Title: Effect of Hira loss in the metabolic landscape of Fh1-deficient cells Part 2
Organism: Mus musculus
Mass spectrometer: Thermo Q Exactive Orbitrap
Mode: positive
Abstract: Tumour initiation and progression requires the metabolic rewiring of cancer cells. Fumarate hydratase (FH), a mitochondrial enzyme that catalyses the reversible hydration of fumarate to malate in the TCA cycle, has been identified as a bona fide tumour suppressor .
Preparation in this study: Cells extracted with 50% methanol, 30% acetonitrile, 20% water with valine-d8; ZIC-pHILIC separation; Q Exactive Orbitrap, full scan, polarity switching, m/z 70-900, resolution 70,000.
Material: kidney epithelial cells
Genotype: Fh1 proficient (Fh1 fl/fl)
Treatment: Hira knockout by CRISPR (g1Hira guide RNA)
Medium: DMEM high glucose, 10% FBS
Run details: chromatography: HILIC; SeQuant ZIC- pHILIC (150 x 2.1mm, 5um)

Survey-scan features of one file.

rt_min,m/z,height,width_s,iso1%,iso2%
3.65,107.049,1.5e6,13,-,-
3.65,250.051,1.4e6,23,-,-
3.67,120.081,1.4e8,11,8,-
3.67,234.077,8.5e6,23,7,-
3.67,118.065,2.9e6,10,9,18
3.67,131.049,2.5e6,8,13,-
3.67,144.081,2.0e6,13,10,-
3.67,404.218,1.5e6,16,28,-
3.67,167.083,1.3e6,11,9,-
3.67,203.103,1.3e6,15,13,-
3.69,166.080,2.3e6,11,-,-
3.74,445.165,2.8e6,24,18,8
3.92,104.071,3.3e6,18,-,-
3.95,130.050,1.3e6,13,-,-
3.99,137.046,2.2e6,11,6,5
4.03,86.096,5.0e6,6,-,-
4.05,104.071,3.7e6,7,-,-
4.07,130.050,3.2e6,9,-,-
4.07,112.051,1.9e6,15,4,-
4.16,132.102,1.9e8,8,-,-
4.18,173.128,3.2e6,9,12,-
4.22,132.102,2.6e8,11,0,-
4.22,86.096,3.2e7,9,5,-
4.24,133.105,1.7e7,16,3,1
4.26,83.060,3.2e6,15,-,-
4.26,132.098,1.9e6,9,6,3
4.26,241.079,1.7e6,14,9,-
4.28,219.097,3.5e6,18,11,-
4.32,102.128,1.5e6,33,-,-
4.32,119.090,1.3e6,6,-,-
4.35,204.123,2.4e7,18,10,1
4.35,171.113,1.1e7,37,-,-
4.35,130.050,5.1e6,23,7,-
4.35,114.091,1.3e6,26,-,-
4.41,162.076,5.6e6,15,9,-
4.43,104.071,3.9e6,20,-,-
4.45,83.060,2.7e6,6,-,-
4.56,104.071,3.1e6,13,-,-
4.58,118.086,1.3e8,18,5,-
4.58,114.091,1.3e6,11,-,-
